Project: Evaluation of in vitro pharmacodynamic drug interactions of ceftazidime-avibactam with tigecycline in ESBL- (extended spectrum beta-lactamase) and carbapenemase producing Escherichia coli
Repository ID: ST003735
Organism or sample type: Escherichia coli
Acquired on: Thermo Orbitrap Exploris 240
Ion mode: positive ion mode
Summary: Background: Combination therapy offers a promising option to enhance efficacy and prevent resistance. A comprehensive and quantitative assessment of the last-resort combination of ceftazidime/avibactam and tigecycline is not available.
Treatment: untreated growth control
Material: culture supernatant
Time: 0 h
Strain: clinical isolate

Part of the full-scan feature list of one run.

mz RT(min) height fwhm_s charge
711.4750 4.43 1.5e6 9 -
620.3644 4.43 6.9e5 17 1
202.1267 4.43 6.8e5 15 -
225.1598 4.44 5.0e6 10 1
417.2163 4.44 2.3e6 17 1
755.5009 4.44 1.6e6 5 1
358.2081 4.44 1.2e6 11 -
508.2523 4.44 8.4e5 18 -
173.1283 4.46 4.7e6 14 -
559.3806 4.46 1.3e6 14 -
132.0982 4.46 1.2e6 12 -
633.3961 4.46 6.6e5 13 -
243.1832 4.47 1.7e6 9 -
685.4090 4.47 7.6e5 10 1
543.3857 4.47 6.0e5 9 -
60.0442 4.47 5.9e5 6 -
387.1217 4.47 5.9e5 22 -
201.1232 4.49 5.2e6 14 -
663.4276 4.49 2.8e6 10 1
423.2599 4.50 3.3e6 28 1
221.0919 4.50 1.7e6 16 1
228.4182 4.50 8.2e5 8 -
209.1283 4.50 6.0e5 29 -
158.0963 4.52 1.7e6 9 -
433.2441 4.52 7.0e5 19 -
297.1554 4.52 5.9e5 13 -
188.0704 4.52 5.8e5 7 -
473.2964 4.53 3.6e6 20 1
626.3749 4.53 3.3e6 10 1
392.2177 4.53 2.4e6 20 1
214.0862 4.53 2.1e6 8 -
136.0752 4.53 9.0e5 16 -
333.2148 4.53 6.1e5 15 -
302.2071 4.55 1.7e6 21 -
132.1056 4.55 1.6e6 5 -
264.1357 4.55 1.2e6 4 1
130.0973 4.55 7.2e5 7 -
136.0735 4.55 7.0e5 17 -
557.3650 4.55 6.6e5 17 -
229.1402 4.55 5.8e5 7 -
